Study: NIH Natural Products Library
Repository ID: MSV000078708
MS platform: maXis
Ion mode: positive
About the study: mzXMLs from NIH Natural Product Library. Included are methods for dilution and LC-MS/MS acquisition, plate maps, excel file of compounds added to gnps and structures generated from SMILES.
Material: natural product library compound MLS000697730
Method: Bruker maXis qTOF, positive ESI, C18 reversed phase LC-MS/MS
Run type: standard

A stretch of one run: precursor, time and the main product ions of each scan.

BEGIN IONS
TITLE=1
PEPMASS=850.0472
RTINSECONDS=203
161.022 15
271.061 16
419.174 17
498.848 17
523.110 17
538.808 17
552.008 15
564.002 19
578.391 28
655.988 16
675.999 18
727.003 17
808.000 100
809.020 20
END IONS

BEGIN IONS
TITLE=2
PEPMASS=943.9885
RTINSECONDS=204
286.058 41
332.219 36
442.493 40
448.947 45
477.904 35
491.801 39
587.773 36
635.816 37
657.970 41
745.929 39
764.289 41
782.265 36
798.795 38
943.993 100
END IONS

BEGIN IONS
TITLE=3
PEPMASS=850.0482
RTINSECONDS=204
210.913 38
217.065 39
238.087 41
238.960 32
269.850 34
319.914 37
427.982 33
441.347 33
454.222 31
563.960 32
620.790 38
693.995 33
807.998 100
808.551 32
END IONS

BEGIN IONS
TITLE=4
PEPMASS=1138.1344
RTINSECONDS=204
121.063 13
121.850 21
158.063 11
171.901 20
188.108 73
189.112 14
200.108 61
202.105 14
217.133 100
218.133 14
219.141 15
220.158 17
773.151 13
906.755 12
END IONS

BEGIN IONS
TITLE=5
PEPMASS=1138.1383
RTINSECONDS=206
115.939 17
132.918 10
159.079 12
168.131 11
173.088 13
174.092 12
188.107 100
189.110 11
200.106 83
201.113 16
217.132 81
218.139 24
890.669 11
1117.912 11
END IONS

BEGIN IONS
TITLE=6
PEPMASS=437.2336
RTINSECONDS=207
268.045 3
269.318 17
308.868 14
331.222 18
338.722 6
386.203 11
388.918 19
435.218 12
435.708 16
437.239 100
END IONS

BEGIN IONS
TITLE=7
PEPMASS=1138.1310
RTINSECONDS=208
119.909 5
172.079 5
172.832 5
174.092 8
188.108 100
189.109 17
190.114 14
196.831 5
200.108 71
201.109 10
202.110 6
217.133 83
218.136 18
219.138 6
END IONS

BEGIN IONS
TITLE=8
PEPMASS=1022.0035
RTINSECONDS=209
101.006 39
154.095 42
297.062 43
317.100 33
499.577 62
760.255 58
763.942 32
790.755 39
910.883 60
943.951 60
944.006 100
945.003 62
955.974 32
1004.962 38
END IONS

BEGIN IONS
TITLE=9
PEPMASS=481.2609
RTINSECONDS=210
160.089 17
241.118 27
258.074 19
259.108 22
286.921 20
344.934 30
363.190 24
370.873 19
405.154 21
420.172 31
444.153 20
452.543 23
479.689 31
481.268 100
END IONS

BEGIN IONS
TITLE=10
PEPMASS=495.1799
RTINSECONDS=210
120.984 38
130.074 21
186.097 25
188.106 41
200.101 22
213.108 43
215.120 100
215.920 24
278.023 23
279.016 22
279.058 53
281.062 71
297.071 23
431.071 21
END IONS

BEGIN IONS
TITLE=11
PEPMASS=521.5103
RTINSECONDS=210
166.095 65
170.940 100
174.092 78
177.112 54
188.107 81
229.927 71
231.075 63
282.063 70
300.879 57
320.786 63
324.942 57
344.110 56
431.906 67
442.489 70
END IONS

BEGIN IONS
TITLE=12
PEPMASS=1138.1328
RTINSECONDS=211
174.091 5
188.108 100
189.111 17
198.089 2
200.107 69
201.112 9
202.117 2
217.134 54
218.136 6
END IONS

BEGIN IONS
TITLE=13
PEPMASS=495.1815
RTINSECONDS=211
119.050 15
174.087 27
187.103 16
188.107 20
215.117 100
216.122 30
235.087 16
268.039 34
269.043 17
279.051 17
310.062 16
321.817 18
336.068 20
393.884 17
END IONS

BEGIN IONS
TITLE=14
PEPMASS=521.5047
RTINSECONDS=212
188.978 74
203.105 77
204.090 77
267.257 68
287.120 72
300.961 86
306.017 61
330.972 93
365.001 70
369.410 63
385.472 86
395.485 100
433.488 82
433.952 91
END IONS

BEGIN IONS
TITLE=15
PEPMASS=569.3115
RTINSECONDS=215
160.989 21
162.138 25
185.948 25
186.907 20
199.085 25
216.942 20
229.122 33
292.735 25
294.010 23
386.844 20
412.324 20
418.820 23
419.990 22
569.313 100
END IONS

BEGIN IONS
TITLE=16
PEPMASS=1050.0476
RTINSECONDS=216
122.997 27
128.064 25
129.053 100
131.040 22
321.021 24
324.203 26
356.063 32
434.014 31
457.336 32
634.757 26
703.138 26
754.657 23
848.791 22
1003.907 24
END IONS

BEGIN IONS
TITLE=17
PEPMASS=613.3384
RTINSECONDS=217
175.084 32
240.112 39
273.995 41
282.166 28
285.062 38
289.123 27
329.959 29
363.076 25
394.848 25
447.961 33
527.681 40
557.818 35
604.093 39
613.341 100
END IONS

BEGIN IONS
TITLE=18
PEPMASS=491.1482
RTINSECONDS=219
158.900 16
198.080 19
199.097 17
213.101 100
214.109 30
241.103 17
281.101 16
294.693 20
295.050 35
297.053 27
371.429 22
382.753 16
439.063 15
491.150 42
END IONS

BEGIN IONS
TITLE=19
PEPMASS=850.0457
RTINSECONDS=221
193.996 36
282.009 41
348.982 29
426.924 31
434.856 46
435.820 33
504.112 32
561.518 29
584.971 39
671.741 37
675.983 45
807.923 44
808.006 100
809.019 38
END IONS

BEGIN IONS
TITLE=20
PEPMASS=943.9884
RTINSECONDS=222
166.024 81
372.988 100
424.464 76
442.502 97
490.909 64
501.853 67
505.995 69
514.971 86
545.959 66
565.953 76
566.842 66
657.947 91
664.714 78
785.943 76
END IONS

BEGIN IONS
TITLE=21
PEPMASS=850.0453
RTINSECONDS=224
215.982 30
236.961 42
243.948 32
340.913 53
354.870 37
430.980 30
471.961 31
523.957 35
627.079 34
675.960 31
676.004 61
696.568 31
808.004 100
810.102 33
END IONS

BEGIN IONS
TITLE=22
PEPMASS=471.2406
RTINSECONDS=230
160.081 47
174.089 86
175.092 48
199.066 58
200.092 48
238.103 53
253.128 49
281.126 100
282.134 90
332.847 48
346.014 58
365.115 48
394.154 48
425.170 50
END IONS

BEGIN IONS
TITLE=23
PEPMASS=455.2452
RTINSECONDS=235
126.118 11
132.968 11
174.091 13
175.100 15
198.087 18
210.188 11
241.132 100
242.135 20
299.134 12
383.111 11
409.129 12
422.177 15
438.224 12
453.228 18
END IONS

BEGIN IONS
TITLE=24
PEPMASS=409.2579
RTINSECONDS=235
114.122 24
154.157 24
170.048 28
170.066 25
208.076 22
213.104 22
223.074 22
239.085 100
257.090 27
296.140 70
329.171 22
339.228 22
407.199 27
409.259 24
END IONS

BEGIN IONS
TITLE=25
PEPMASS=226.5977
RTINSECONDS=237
113.867 35
115.051 33
132.056 34
159.072 36
162.080 46
169.066 39
171.092 41
174.096 56
184.072 38
185.084 46
199.087 41
204.090 34
213.106 51
214.104 100
END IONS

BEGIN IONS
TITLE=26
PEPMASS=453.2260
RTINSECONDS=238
169.900 21
203.068 21
227.108 23
241.134 28
278.873 23
296.983 23
306.982 19
323.229 22
365.180 20
408.176 23
422.158 20
422.192 19
423.190 27
453.231 100
END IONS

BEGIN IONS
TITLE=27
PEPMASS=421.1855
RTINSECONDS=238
107.965 10
131.962 12
157.077 14
159.003 10
165.903 10
188.072 9
199.085 12
204.967 12
216.119 13
228.113 100
239.862 10
266.142 9
300.865 10
350.967 10
END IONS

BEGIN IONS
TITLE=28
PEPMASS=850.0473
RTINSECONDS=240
280.911 19
320.904 21
364.139 19
386.884 22
451.964 19
523.957 30
564.026 29
655.968 25
676.009 36
695.995 25
803.172 25
808.000 100
809.002 23
810.017 22
END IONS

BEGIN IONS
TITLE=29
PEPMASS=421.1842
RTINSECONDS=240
150.170 48
160.074 59
174.095 42
178.051 43
181.097 42
186.083 47
199.090 51
216.113 57
224.912 39
228.119 100
229.119 55
249.117 54
342.230 42
402.199 53
END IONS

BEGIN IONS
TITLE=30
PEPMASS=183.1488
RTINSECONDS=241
97.994 100
98.026 54
101.948 43
109.991 32
110.039 54
112.960 39
113.961 38
114.963 35
126.080 47
141.960 44
END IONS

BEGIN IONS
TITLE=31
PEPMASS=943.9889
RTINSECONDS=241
169.053 46
207.038 29
237.908 29
317.001 34
406.096 27
498.492 40
529.759 31
539.672 34
550.905 39
668.953 34
676.936 41
754.132 27
897.029 28
943.995 100
END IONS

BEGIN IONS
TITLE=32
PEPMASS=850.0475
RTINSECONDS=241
173.043 20
319.938 15
327.970 21
359.954 21
369.135 26
457.318 15
514.000 20
602.088 28
641.727 15
647.908 19
678.029 17
722.133 16
807.996 100
847.441 18
END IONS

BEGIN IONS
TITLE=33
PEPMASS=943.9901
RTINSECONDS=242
225.118 38
304.858 53
353.050 42
363.053 59
391.958 47
492.105 42
523.788 66
552.804 44
666.444 45
677.992 44
706.361 52
859.068 36
941.353 41
943.984 100
END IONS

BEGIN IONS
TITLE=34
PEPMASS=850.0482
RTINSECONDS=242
100.996 42
187.057 41
207.032 60
212.164 51
232.903 55
237.967 43
319.942 47
403.952 40
436.942 43
474.407 48
544.008 42
676.979 51
699.927 42
808.002 100
END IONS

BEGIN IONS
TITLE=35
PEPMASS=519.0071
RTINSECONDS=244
113.057 68
139.033 65
144.072 62
170.976 71
197.082 67
204.858 78
233.073 73
239.893 63
285.193 62
290.003 63
299.137 83
433.790 95
442.510 76
448.285 100
END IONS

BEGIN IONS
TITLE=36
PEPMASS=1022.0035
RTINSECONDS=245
137.061 46
295.100 36
376.931 42
512.872 34
543.726 37
587.927 40
636.725 38
751.751 38
778.706 37
789.345 47
844.199 37
845.634 35
865.702 38
944.002 100
END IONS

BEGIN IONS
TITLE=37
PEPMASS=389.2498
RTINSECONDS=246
142.829 5
146.083 33
146.931 24
195.883 46
271.186 31
287.049 38
349.097 50
387.146 37
387.197 30
387.224 37
389.249 100
END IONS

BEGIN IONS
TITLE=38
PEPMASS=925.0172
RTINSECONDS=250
247.937 3
250.913 4
321.933 3
451.964 3
545.960 3
565.957 10
677.972 13
678.980 5
789.991 10
791.001 8
921.255 3
922.013 100
922.146 3
923.012 42
END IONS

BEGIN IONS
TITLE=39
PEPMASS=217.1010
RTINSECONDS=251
98.071 56
117.049 38
118.060 40
130.062 40
139.855 38
143.085 53
146.078 39
147.070 48
158.087 39
160.065 62
162.091 46
170.092 38
172.077 47
173.076 100
END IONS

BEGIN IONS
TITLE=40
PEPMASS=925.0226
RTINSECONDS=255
229.921 2
248.914 3
250.910 3
341.940 2
454.930 2
565.962 6
675.989 2
677.982 6
789.991 10
791.005 2
922.009 100
923.015 26
END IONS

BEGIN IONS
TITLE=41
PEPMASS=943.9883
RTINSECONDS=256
370.248 39
381.205 45
395.481 41
474.017 35
511.192 41
512.246 35
557.192 36
567.765 38
572.242 75
580.777 35
582.793 39
631.902 46
866.247 42
943.992 100
END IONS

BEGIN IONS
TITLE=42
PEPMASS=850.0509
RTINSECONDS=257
128.955 18
204.978 24
328.904 23
339.947 17
343.073 23
358.893 24
504.161 19
506.165 19
590.212 19
606.879 18
661.167 21
693.241 24
756.073 19
807.990 100
END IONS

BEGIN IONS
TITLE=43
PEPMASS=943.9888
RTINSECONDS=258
136.057 26
240.163 24
269.007 26
355.151 25
498.488 29
526.000 23
550.588 24
572.258 100
573.276 22
574.892 24
599.795 32
611.698 27
629.952 30
943.994 49
END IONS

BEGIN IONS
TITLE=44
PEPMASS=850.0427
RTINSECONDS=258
254.168 18
369.047 27
385.124 17
481.155 19
572.241 37
573.254 28
583.974 22
626.824 21
634.747 18
655.969 19
807.994 100
808.979 31
809.014 31
810.028 17
END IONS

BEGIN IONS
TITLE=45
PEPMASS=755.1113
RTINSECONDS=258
123.101 46
282.123 48
294.717 51
295.115 100
304.115 45
410.277 42
420.977 51
448.133 43
516.548 52
550.205 48
572.243 76
579.823 54
633.214 44
669.195 47
END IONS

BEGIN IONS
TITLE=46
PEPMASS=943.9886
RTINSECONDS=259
206.978 18
317.196 15
482.841 22
572.247 100
573.286 33
596.247 15
601.751 23
649.783 22
696.762 18
722.186 16
744.130 18
756.133 19
833.029 17
944.002 53
END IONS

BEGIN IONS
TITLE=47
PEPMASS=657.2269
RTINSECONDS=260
150.023 19
210.125 18
218.955 20
230.063 18
338.993 18
346.784 23
377.035 18
383.132 18
468.999 19
493.364 18
572.245 100
573.255 31
588.215 18
595.212 15
END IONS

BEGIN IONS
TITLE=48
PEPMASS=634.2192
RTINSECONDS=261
154.130 48
194.979 45
213.956 47
243.172 46
342.042 56
418.119 52
419.101 82
428.731 55
496.841 49
572.249 100
574.241 46
575.260 52
589.216 96
589.264 48
END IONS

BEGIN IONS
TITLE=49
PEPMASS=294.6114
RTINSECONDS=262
140.041 100
141.002 57
154.080 63
159.066 88
161.068 57
171.041 58
189.078 70
198.081 60
205.089 65
210.070 62
226.113 67
231.081 62
234.047 58
273.120 81
END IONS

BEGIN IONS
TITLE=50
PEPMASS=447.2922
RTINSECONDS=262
95.936 13
151.049 26
175.029 16
223.068 19
231.954 10
259.079 16
267.013 15
273.093 13
277.184 10
281.038 12
287.076 15
295.024 22
380.063 9
447.291 100
END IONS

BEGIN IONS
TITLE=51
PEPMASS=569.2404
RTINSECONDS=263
264.131 100
266.084 34
295.111 98
304.116 33
305.160 57
335.146 38
361.188 65
389.218 58
403.132 33
454.219 30
470.212 95
471.207 45
527.228 60
569.247 39
END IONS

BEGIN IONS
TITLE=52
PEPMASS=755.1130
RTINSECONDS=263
207.081 40
244.094 31
264.136 33
295.110 100
296.112 40
304.121 38
305.119 30
315.129 37
335.889 32
456.843 31
565.478 37
572.242 65
594.644 36
606.203 32
END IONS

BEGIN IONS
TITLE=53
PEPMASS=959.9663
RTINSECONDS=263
133.978 29
387.914 27
454.183 27
545.969 29
551.261 29
569.750 32
572.251 63
572.654 35
573.258 100
611.187 28
651.174 27
790.027 38
822.093 28
914.905 34
END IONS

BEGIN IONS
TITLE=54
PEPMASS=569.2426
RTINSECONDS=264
238.092 26
264.133 100
281.101 31
295.112 42
304.119 34
305.158 72
384.135 48
403.120 22
416.229 42
470.208 66
471.213 23
527.221 26
555.223 28
569.245 38
END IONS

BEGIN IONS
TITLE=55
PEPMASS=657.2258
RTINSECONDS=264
133.087 18
203.124 17
312.858 22
333.057 18
383.002 22
421.100 19
422.203 20
470.203 20
498.439 21
502.424 19
572.254 100
573.251 55
588.187 19
651.205 19
END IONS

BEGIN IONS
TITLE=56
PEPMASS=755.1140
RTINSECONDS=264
264.087 19
294.700 18
295.113 100
296.966 16
299.699 20
304.121 27
306.128 20
342.156 20
359.127 18
436.120 19
443.037 16
458.972 21
572.258 26
573.247 22
END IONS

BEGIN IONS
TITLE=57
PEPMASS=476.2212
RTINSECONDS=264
98.057 50
146.989 42
209.122 32
217.095 52
238.096 39
260.143 40
266.080 100
269.102 35
270.049 38
303.082 39
319.028 49
392.155 33
405.174 42
443.184 45
END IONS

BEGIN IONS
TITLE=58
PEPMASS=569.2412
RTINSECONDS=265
264.131 92
266.085 23
295.113 41
304.122 23
305.157 67
361.184 37
375.202 19
389.216 30
402.148 19
403.129 19
416.224 39
470.208 100
527.227 35
569.245 26
END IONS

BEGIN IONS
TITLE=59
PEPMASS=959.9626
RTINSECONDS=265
433.475 21
460.171 24
470.207 20
505.082 17
528.284 28
572.252 100
573.266 87
573.301 26
574.243 33
588.213 24
595.227 18
626.177 24
627.188 17
716.149 33
END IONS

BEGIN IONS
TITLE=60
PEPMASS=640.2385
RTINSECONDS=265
201.107 30
326.188 31
402.229 30
404.113 35
405.152 35
406.112 37
426.200 29
436.119 30
508.289 37
572.247 100
573.254 62
574.242 50
588.196 40
596.266 31
END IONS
